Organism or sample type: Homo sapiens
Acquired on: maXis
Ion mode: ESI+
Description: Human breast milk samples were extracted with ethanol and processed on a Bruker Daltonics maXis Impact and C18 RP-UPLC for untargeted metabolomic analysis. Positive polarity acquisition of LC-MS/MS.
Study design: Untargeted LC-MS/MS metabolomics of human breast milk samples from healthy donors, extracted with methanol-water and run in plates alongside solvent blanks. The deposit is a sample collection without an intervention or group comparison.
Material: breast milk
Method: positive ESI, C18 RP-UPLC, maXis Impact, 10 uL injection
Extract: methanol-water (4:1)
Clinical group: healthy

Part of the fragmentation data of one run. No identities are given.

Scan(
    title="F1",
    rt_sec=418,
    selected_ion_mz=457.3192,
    mz_values=np.array([275.1526, 293.1640, 257.1423, 239.1307, 276.1575, 277.1859, 311.1743, 258.1439, 294.1671, 277.1547, 240.1387, 312.1752]),
    intensity_values=np.array([999, 403, 204, 136, 103, 65, 51, 38, 34, 27, 18, 12])
)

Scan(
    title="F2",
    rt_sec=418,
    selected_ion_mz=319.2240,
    mz_values=np.array([275.1525, 319.2250, 293.1630, 257.1447, 239.1324, 276.1567, 258.1474, 294.1671, 311.1833, 151.0091, 176.9956, 149.0074, 279.1446, 142.9931]),
    intensity_values=np.array([999, 561, 373, 277, 271, 234, 105, 69, 65, 53, 48, 46, 46, 44])
)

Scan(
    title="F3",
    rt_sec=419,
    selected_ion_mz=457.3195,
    mz_values=np.array([275.1528, 293.1631, 257.1420, 276.1567, 239.1323, 311.1765, 277.1845, 294.1682, 258.1455, 277.1556, 278.1874]),
    intensity_values=np.array([999, 437, 244, 133, 129, 55, 52, 47, 30, 21, 12])
)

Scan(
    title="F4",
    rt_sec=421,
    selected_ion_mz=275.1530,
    mz_values=np.array([275.1534, 257.1408, 239.1329, 258.1455, 240.1345, 205.0824, 209.1265, 193.9799, 189.1088, 206.0008, 239.1725, 173.0870, 171.0789, 204.0315]),
    intensity_values=np.array([999, 386, 153, 66, 38, 22, 22, 22, 21, 21, 20, 20, 19, 18])
)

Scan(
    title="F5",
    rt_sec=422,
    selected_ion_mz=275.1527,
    mz_values=np.array([275.1524, 257.1423, 239.1318, 240.1355, 258.1471, 128.9862, 109.0750, 239.1807, 149.0592, 195.9512, 152.8631, 181.9183, 93.0715, 133.0293]),
    intensity_values=np.array([999, 310, 168, 50, 45, 29, 27, 27, 26, 25, 25, 24, 21, 20])
)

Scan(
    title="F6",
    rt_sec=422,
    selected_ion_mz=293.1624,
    mz_values=np.array([275.1523, 293.1631, 239.1312, 257.1426, 276.1608, 277.1508, 151.0072, 258.1448, 191.0311, 91.0540, 151.0241, 110.9795, 161.0615, 251.2834]),
    intensity_values=np.array([999, 539, 352, 245, 102, 39, 36, 34, 32, 31, 29, 27, 27, 26])
)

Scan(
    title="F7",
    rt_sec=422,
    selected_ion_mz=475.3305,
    mz_values=np.array([275.1513, 293.1622, 257.1434, 276.1557, 239.1324, 311.1741, 294.1683, 240.1315, 458.3159, 277.1581, 309.1375, 258.1381, 341.2100, 377.1503]),
    intensity_values=np.array([999, 394, 198, 155, 135, 74, 70, 48, 46, 40, 40, 25, 24, 22])
)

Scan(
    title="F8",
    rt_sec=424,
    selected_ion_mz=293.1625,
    mz_values=np.array([275.1523, 293.1627, 257.1421, 239.1329, 276.1562, 119.0824, 240.1333, 277.1779, 219.1766, 198.9740, 178.1219, 258.1419, 219.2142, 221.1156]),
    intensity_values=np.array([999, 414, 236, 195, 160, 49, 36, 30, 28, 25, 24, 24, 24, 23])
)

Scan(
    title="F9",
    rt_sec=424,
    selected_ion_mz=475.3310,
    mz_values=np.array([275.1526, 293.1617, 257.1414, 239.1308, 276.1552, 457.3228, 294.1636, 311.1724, 353.2014, 318.9988, 277.1563, 251.0857, 343.0634, 297.1644]),
    intensity_values=np.array([999, 482, 237, 130, 128, 81, 50, 48, 43, 42, 39, 38, 35, 28])
)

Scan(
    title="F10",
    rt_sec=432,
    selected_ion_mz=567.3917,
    mz_values=np.array([303.1822, 301.1646, 321.1958, 265.1471, 285.1719, 267.1654, 304.1861, 567.3965, 283.1553, 359.2107, 322.1977, 268.1684, 302.1754, 341.2082]),
    intensity_values=np.array([999, 300, 223, 145, 144, 115, 114, 106, 79, 77, 73, 73, 72, 50])
)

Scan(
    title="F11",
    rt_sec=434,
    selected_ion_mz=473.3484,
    mz_values=np.array([223.0479, 303.1836, 359.2093, 322.2241, 377.2183, 217.1249, 167.0229, 131.0015, 267.1639, 149.0101, 285.1719, 304.1867, 321.1950, 322.7260]),
    intensity_values=np.array([999, 885, 537, 490, 445, 413, 328, 305, 259, 238, 230, 213, 206, 174])
)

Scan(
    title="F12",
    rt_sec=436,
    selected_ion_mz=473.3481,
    mz_values=np.array([303.1853, 223.0491, 359.2122, 322.2242, 377.2224, 167.0201, 285.1718, 130.9999, 321.1964, 217.1270, 112.0268, 267.1597, 360.2127, 149.0123]),
    intensity_values=np.array([999, 736, 710, 450, 437, 373, 369, 345, 333, 306, 264, 233, 193, 155])
)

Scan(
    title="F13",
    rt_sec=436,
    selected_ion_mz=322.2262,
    mz_values=np.array([303.1818, 167.0217, 149.0119, 285.1729, 223.0477, 267.1610, 131.0021, 211.2054, 304.1909, 285.2429, 185.0284, 286.2467, 119.0519, 299.1347]),
    intensity_values=np.array([999, 409, 365, 280, 230, 174, 171, 141, 141, 71, 70, 69, 61, 57])
)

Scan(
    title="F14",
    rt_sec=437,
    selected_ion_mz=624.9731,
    mz_values=np.array([622.0284, 325.2343, 623.0314, 540.0054, 322.2285, 326.2369, 558.0151, 477.9935, 393.9707, 322.7252, 541.0049, 455.9854, 321.2415, 413.9769]),
    intensity_values=np.array([999, 828, 275, 138, 110, 85, 53, 51, 48, 33, 31, 31, 29, 28])
)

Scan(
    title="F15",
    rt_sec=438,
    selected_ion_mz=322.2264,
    mz_values=np.array([303.1819, 149.0107, 167.0229, 131.0005, 285.1749, 304.1874, 267.1633, 301.1694, 285.2401, 285.2671, 271.0929, 223.0524, 141.0207, 286.1828]),
    intensity_values=np.array([999, 302, 285, 233, 212, 205, 177, 175, 137, 99, 86, 84, 74, 72])
)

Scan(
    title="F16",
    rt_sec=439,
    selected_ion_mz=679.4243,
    mz_values=np.array([303.1848, 359.2097, 375.2497, 321.1913, 569.4053, 285.1730, 304.1890, 267.1642, 376.2547, 377.2501, 341.1993, 570.4180, 377.1721, 587.4128]),
    intensity_values=np.array([999, 568, 525, 375, 371, 279, 193, 190, 141, 135, 134, 127, 122, 118])
)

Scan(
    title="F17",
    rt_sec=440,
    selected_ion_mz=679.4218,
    mz_values=np.array([303.1846, 359.2107, 569.4136, 341.2014, 285.1752, 304.1911, 375.2488, 321.1995, 267.1600, 360.2129, 570.4106, 377.2299, 376.2546, 551.4019]),
    intensity_values=np.array([999, 493, 283, 270, 234, 223, 149, 146, 135, 98, 97, 92, 77, 75])
)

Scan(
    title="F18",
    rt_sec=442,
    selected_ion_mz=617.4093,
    mz_values=np.array([315.1637, 333.1741, 316.1653, 540.0040, 334.1748, 317.1673, 395.9661, 319.2225, 413.9793, 285.1754, 435.2563, 292.9368, 341.1983, 558.0151]),
    intensity_values=np.array([999, 367, 188, 71, 62, 52, 42, 42, 34, 31, 31, 29, 29, 28])
)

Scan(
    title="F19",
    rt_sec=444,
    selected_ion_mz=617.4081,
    mz_values=np.array([315.1619, 333.1742, 477.9957, 540.0122, 393.9687, 316.1653, 303.1826, 558.0110, 351.9568, 337.1001, 435.9908, 415.9695, 334.1766, 389.7623]),
    intensity_values=np.array([999, 454, 377, 326, 193, 179, 161, 154, 150, 133, 128, 123, 122, 122])
)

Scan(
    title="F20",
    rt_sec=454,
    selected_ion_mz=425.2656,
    mz_values=np.array([425.2614, 317.1995, 174.9911, 275.1523, 333.1662, 337.2042, 109.0282, 147.0636, 279.0442, 131.0796, 195.0246, 365.1943, 191.0115, 219.0830]),
    intensity_values=np.array([999, 128, 107, 95, 90, 74, 73, 68, 67, 64, 63, 60, 59, 56])
)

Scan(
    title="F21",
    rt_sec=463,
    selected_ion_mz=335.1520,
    mz_values=np.array([317.1827, 318.1797, 140.9817, 166.9997, 142.9967, 163.0076, 174.9885, 170.9937, 329.1177, 186.9895, 182.9922, 157.0111, 131.0021, 185.0086]),
    intensity_values=np.array([999, 402, 369, 354, 350, 344, 318, 307, 299, 294, 290, 284, 282, 282])
)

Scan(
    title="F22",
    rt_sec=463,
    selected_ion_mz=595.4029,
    mz_values=np.array([335.1892, 317.1785, 318.1820, 336.1936, 319.1626, 353.2020, 339.1707, 335.2461, 301.1963, 337.1676, 328.8035, 337.1019, 172.9881, 320.2131]),
    intensity_values=np.array([999, 629, 235, 152, 39, 39, 34, 26, 24, 24, 24, 23, 21, 19])
)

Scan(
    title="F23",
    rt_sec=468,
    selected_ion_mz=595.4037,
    mz_values=np.array([335.1892, 317.1814, 336.1914, 318.1868, 337.1964, 301.1994, 196.9146, 337.1672, 361.0302, 436.8291, 309.8723, 547.3939, 359.2486, 272.9077]),
    intensity_values=np.array([999, 762, 151, 110, 40, 35, 33, 33, 32, 31, 31, 28, 27, 26])
)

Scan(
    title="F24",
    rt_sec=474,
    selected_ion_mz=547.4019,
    mz_values=np.array([311.1902, 329.2007, 293.1788, 330.2041, 312.1973, 184.0727, 140.0678, 331.1883, 185.9995, 239.2473, 331.2316, 425.1645, 216.0438, 207.9582]),
    intensity_values=np.array([999, 907, 214, 180, 136, 36, 32, 28, 27, 24, 24, 21, 20, 19])
)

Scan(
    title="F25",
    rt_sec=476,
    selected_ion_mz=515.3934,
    mz_values=np.array([331.2153, 223.0488, 350.2561, 231.1421, 387.2395, 313.2048, 112.0269, 167.0217, 405.2494, 350.7556, 313.2722, 295.1975, 131.0015, 349.2255]),
    intensity_values=np.array([999, 737, 717, 675, 456, 279, 247, 235, 231, 206, 203, 172, 157, 147])
)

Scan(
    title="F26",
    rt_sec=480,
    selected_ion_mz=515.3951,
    mz_values=np.array([331.2128, 223.0493, 231.1423, 350.2572, 387.2388, 405.2544, 112.0281, 295.1943, 313.2043, 167.0220, 349.2249, 313.2718, 149.0164, 363.2643]),
    intensity_values=np.array([999, 792, 601, 537, 466, 360, 298, 294, 290, 271, 238, 223, 213, 208])
)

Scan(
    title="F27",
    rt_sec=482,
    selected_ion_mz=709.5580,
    mz_values=np.array([353.2655, 379.2815, 354.2694, 380.2838, 184.0723, 355.2692, 377.2709, 363.2664, 185.0751, 343.1920, 349.2144, 398.2278, 313.2719, 376.7597]),
    intensity_values=np.array([999, 801, 160, 131, 75, 39, 23, 20, 18, 18, 14, 14, 13, 11])
)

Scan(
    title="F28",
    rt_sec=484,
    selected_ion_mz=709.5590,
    mz_values=np.array([379.2825, 353.2668, 380.2846, 354.2702, 184.0728, 377.2653, 363.2679, 313.2689, 381.2888, 355.2733, 239.2449, 378.2689, 185.0075]),
    intensity_values=np.array([999, 952, 257, 152, 61, 26, 24, 18, 16, 15, 13, 12, 10])
)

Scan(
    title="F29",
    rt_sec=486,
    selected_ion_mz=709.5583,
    mz_values=np.array([379.2820, 353.2664, 380.2855, 354.2690, 381.2895, 184.0744, 355.2733, 363.2680]),
    intensity_values=np.array([999, 415, 221, 84, 28, 11, 11, 10])
)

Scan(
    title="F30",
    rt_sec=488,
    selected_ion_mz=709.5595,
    mz_values=np.array([379.2818, 353.2654, 380.2854, 354.2710, 184.0732, 381.2893]),
    intensity_values=np.array([999, 397, 208, 66, 43, 34])
)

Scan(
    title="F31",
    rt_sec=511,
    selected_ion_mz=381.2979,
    mz_values=np.array([189.0053, 174.9885, 185.0095, 203.0245, 149.0103, 199.0259, 170.9930, 167.0386, 130.9984, 153.0190, 187.0061, 161.0106, 191.0011, 171.0308]),
    intensity_values=np.array([999, 988, 822, 677, 535, 514, 473, 442, 428, 423, 311, 304, 280, 275])
)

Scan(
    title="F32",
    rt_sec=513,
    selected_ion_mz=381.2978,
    mz_values=np.array([189.0049, 174.9889, 185.0120, 203.0221, 170.9941, 199.0263, 130.9993, 187.0050, 157.0145, 176.9847, 191.0005, 171.0328, 153.0217, 201.0194]),
    intensity_values=np.array([999, 682, 656, 469, 399, 390, 308, 294, 238, 236, 227, 215, 191, 188])
)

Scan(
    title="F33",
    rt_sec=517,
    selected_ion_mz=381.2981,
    mz_values=np.array([381.2980, 189.0056, 174.9901, 185.0101, 176.9846, 170.9958, 199.0267, 187.0069, 203.0203, 140.9840, 191.0007, 195.0658, 132.9938, 171.0323]),
    intensity_values=np.array([999, 753, 627, 600, 410, 353, 330, 310, 307, 301, 299, 263, 227, 219])
)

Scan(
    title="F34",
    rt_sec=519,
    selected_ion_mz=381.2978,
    mz_values=np.array([185.0096, 189.0038, 174.9883, 131.0007, 381.2962, 170.9977, 199.0232, 203.0233, 157.0130, 140.9848, 171.0303, 187.0048, 172.9891, 213.0424]),
    intensity_values=np.array([999, 836, 803, 480, 479, 449, 442, 440, 401, 338, 315, 306, 296, 281])
)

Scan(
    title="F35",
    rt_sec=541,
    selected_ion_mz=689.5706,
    mz_values=np.array([689.5677, 687.5577, 184.0734, 489.3919, 468.4086, 467.4066, 439.3795, 447.2955, 175.1319, 109.1053, 517.4221, 183.1753, 239.2351, 503.3262]),
    intensity_values=np.array([999, 230, 207, 176, 167, 132, 123, 104, 82, 78, 76, 76, 73, 62])
)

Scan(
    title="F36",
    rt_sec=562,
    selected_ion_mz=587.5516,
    mz_values=np.array([587.5470, 558.0352, 299.1475, 487.9742, 184.0729, 261.2294, 586.0250, 275.0202, 235.1323, 245.2222, 435.2982]),
    intensity_values=np.array([999, 104, 63, 41, 38, 36, 36, 34, 34, 32, 32])
)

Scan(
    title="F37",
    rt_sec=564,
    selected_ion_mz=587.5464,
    mz_values=np.array([587.5508, 115.0777, 558.0187, 225.0418, 257.2230, 141.1298, 345.0188, 356.1420, 510.0840, 474.0063, 322.7340, 476.0146, 195.1416, 559.0532]),
    intensity_values=np.array([999, 54, 49, 47, 45, 44, 43, 41, 41, 40, 39, 39, 38, 37])
)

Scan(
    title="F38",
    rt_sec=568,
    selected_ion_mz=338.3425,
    mz_values=np.array([338.3448, 83.0881, 107.0844, 211.1449, 81.9024, 154.9777, 149.1325, 225.1534, 88.0763, 96.0191, 114.1271, 116.9697, 137.1312, 303.3053]),
    intensity_values=np.array([999, 465, 382, 367, 360, 338, 322, 322, 313, 303, 285, 281, 278, 256])
)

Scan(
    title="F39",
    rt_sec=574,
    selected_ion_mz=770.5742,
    mz_values=np.array([184.0736, 631.5613, 629.5535, 630.5566, 164.0081, 632.5751, 605.5520, 627.5422, 628.5261, 768.5564, 275.2765, 439.3793, 506.3581, 463.2393]),
    intensity_values=np.array([999, 590, 509, 253, 145, 110, 99, 73, 69, 67, 48, 44, 42, 35])
)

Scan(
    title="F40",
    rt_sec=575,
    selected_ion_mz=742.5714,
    mz_values=np.array([603.5358, 605.5522, 184.0729, 604.5404, 306.2788, 263.2353, 337.2734, 267.2704, 341.3051, 308.2913, 97.1013, 265.2544, 601.5170, 245.2243]),
    intensity_values=np.array([999, 397, 337, 293, 63, 38, 36, 36, 34, 30, 27, 26, 26, 20])
)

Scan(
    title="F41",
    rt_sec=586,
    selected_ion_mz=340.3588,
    mz_values=np.array([340.3591, 88.0760, 109.1032, 89.0758, 171.1186, 280.0948, 99.0688, 232.0659, 215.0971, 338.2949, 338.1043, 312.8946, 228.2365, 259.0195]),
    intensity_values=np.array([999, 131, 100, 98, 84, 84, 78, 74, 68, 68, 62, 60, 58, 58])
)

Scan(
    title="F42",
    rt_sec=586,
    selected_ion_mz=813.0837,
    mz_values=np.array([184.0722, 679.4584, 389.2557, 117.0913, 680.4649, 621.4109, 795.5533, 447.2870, 505.3482, 175.1343, 331.2068, 545.3816, 737.4947, 445.2746]),
    intensity_values=np.array([999, 206, 188, 181, 176, 167, 150, 139, 130, 128, 98, 91, 89, 82])
)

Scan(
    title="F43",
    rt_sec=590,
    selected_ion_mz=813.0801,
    mz_values=np.array([184.0737, 447.2975, 795.5347, 563.3943, 331.2086, 389.2542, 115.0750, 175.1334, 505.3344, 679.4622, 215.1216, 136.0833, 371.2510, 157.0955]),
    intensity_values=np.array([999, 150, 128, 111, 104, 96, 96, 93, 90, 89, 87, 87, 81, 71])
)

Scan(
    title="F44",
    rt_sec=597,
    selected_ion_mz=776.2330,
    mz_values=np.array([355.0728, 359.0292, 223.0652, 356.0754, 371.1066, 299.0613, 357.0694, 285.0103, 281.0514, 429.0882, 225.0426, 300.0640, 268.9781, 361.0263]),
    intensity_values=np.array([999, 404, 305, 290, 266, 234, 193, 184, 164, 151, 150, 150, 124, 119])
)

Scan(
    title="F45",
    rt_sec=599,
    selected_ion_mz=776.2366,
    mz_values=np.array([355.0702, 359.0264, 299.0611, 373.0827, 356.0680, 223.0646, 285.0106, 167.0542, 357.0642, 445.1219, 281.0527, 341.0193, 429.0979, 371.1039]),
    intensity_values=np.array([999, 367, 357, 308, 288, 262, 255, 240, 202, 188, 137, 136, 131, 126])
)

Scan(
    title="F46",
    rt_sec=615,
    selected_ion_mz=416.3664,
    mz_values=np.array([151.0750, 150.0674, 191.1066, 416.3635, 152.0839, 177.0914, 123.0782, 205.1303, 187.1179, 135.0810, 185.0132, 136.0790, 175.1062, 135.1178]),
    intensity_values=np.array([999, 316, 294, 284, 113, 89, 64, 60, 57, 45, 36, 36, 35, 33])
)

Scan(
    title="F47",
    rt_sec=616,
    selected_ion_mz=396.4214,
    mz_values=np.array([396.4217, 394.3552, 228.2332, 200.2030, 284.2954, 172.1720, 95.0856, 189.0218, 394.2061, 184.0755, 253.1908, 213.1567, 165.9600, 278.1882]),
    intensity_values=np.array([999, 117, 86, 80, 69, 68, 63, 50, 48, 45, 42, 38, 38, 35])
)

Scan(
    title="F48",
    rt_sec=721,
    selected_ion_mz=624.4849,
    mz_values=np.array([622.0270, 540.0054, 477.9861, 558.0127, 455.9879, 331.9555, 393.9716, 475.9948, 413.9802, 415.9756, 247.9319, 351.9595, 541.0072, 287.9554]),
    intensity_values=np.array([999, 129, 45, 42, 38, 35, 35, 32, 17, 16, 15, 12, 12, 12])
)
